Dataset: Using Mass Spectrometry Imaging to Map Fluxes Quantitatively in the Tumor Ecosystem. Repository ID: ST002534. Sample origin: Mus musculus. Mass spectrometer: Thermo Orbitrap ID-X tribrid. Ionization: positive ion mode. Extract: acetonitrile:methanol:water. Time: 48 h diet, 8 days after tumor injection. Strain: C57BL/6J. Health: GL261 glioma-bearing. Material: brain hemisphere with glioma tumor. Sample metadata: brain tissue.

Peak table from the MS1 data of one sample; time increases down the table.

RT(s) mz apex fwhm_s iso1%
918 141.051 4.0e3 14 -
918 151.096 3.4e3 20 -
918 139.050 2.6e3 54 -
920 131.118 9.4e3 24 -
920 84.044 9.0e3 16 -
920 123.100 7.4e3 34 -
920 88.076 6.8e3 16 -
920 161.050 6.3e3 32 -
920 157.028 6.1e3 10 -
920 113.107 5.4e3 18 -
920 116.002 4.7e3 24 -
920 96.044 4.3e3 16 -
920 132.066 3.9e3 42 -
920 222.149 3.0e3 28 -
922 123.080 5.0e3 20 -
922 102.055 4.2e3 14 -
922 103.075 3.9e3 28 -
924 726.845 8.7e3 115 -
924 95.060 6.7e3 24 -
924 83.060 6.5e3 14 -
924 147.113 4.7e3 28 -
924 199.180 3.8e3 20 -
924 115.087 3.6e3 42 -
924 97.991 3.5e3 28 -
924 105.070 3.5e3 46 -
924 138.066 2.9e3 47 -
926 146.980 5.3e4 28 -
926 121.966 3.9e4 57 -
926 114.066 3.5e4 92 -
926 550.881 2.8e4 119 -
926 552.845 1.6e4 115 -
926 574.839 8.9e3 119 -
926 72.081 6.8e3 20 -
926 113.071 6.4e3 22 -
926 89.060 5.3e3 26 -
926 130.050 4.2e3 30 -
926 141.051 4.2e3 8 -
926 137.046 3.9e3 48 -
926 98.060 3.4e3 24 -
926 105.055 3.2e3 28 -
926 127.087 3.1e3 32 -
926 118.065 3.0e3 48 -
926 112.076 2.8e3 16 -
928 130.966 6.4e3 22 -
928 103.956 5.8e3 12 -
928 132.102 5.6e3 20 -
928 188.070 5.6e3 18 -
928 173.081 4.6e3 14 -
928 126.055 4.6e3 24 -
928 111.092 3.4e3 30 -
928 222.149 3.1e3 22 -
928 188.176 3.1e3 34 -
930 91.054 3.7e3 24 -
932 112.051 8.4e3 18 -
932 102.055 4.1e3 12 -
932 792.745 2.7e3 57 -
934 100.076 1.0e4 94 -
934 704.863 5.9e3 119 -
934 113.107 5.7e3 14 -
934 141.051 4.8e3 16 -
934 144.066 4.8e3 26 -
934 134.012 4.7e3 24 -
934 132.066 3.6e3 16 -
934 86.096 3.5e3 20 -
936 123.100 6.3e3 16 -
938 528.899 2.4e4 117 -
938 574.827 1.5e4 119 -
938 131.118 7.4e3 10 -
938 188.070 7.0e3 8 -
938 88.076 5.8e3 14 -
938 213.073 4.8e3 34 -
938 145.985 4.8e3 22 -
938 390.882 4.6e3 107 -
938 152.071 4.0e3 14 -
938 110.071 3.7e3 42 -
938 115.087 3.7e3 18 -
940 552.857 1.0e4 121 -
940 99.055 5.3e3 38 -
940 110.060 4.6e3 18 -
940 206.139 4.5e3 28 -
940 173.081 3.9e3 14 -
940 159.113 3.8e3 51 -
940 74.060 3.4e3 16 -
940 112.076 3.2e3 18 -
940 566.846 2.8e3 40 -
942 97.991 3.3e3 8 -
944 97.076 3.5e3 12 -
944 130.086 3.2e3 36 -
944 750.805 2.9e3 40 -
945 146.978 1.2e4 16 -
947 89.060 5.1e3 8 -
947 126.055 3.9e3 10 -
947 132.102 3.6e3 10 -
949 128.953 4.6e3 10 -
951 146.980 6.5e4 18 -
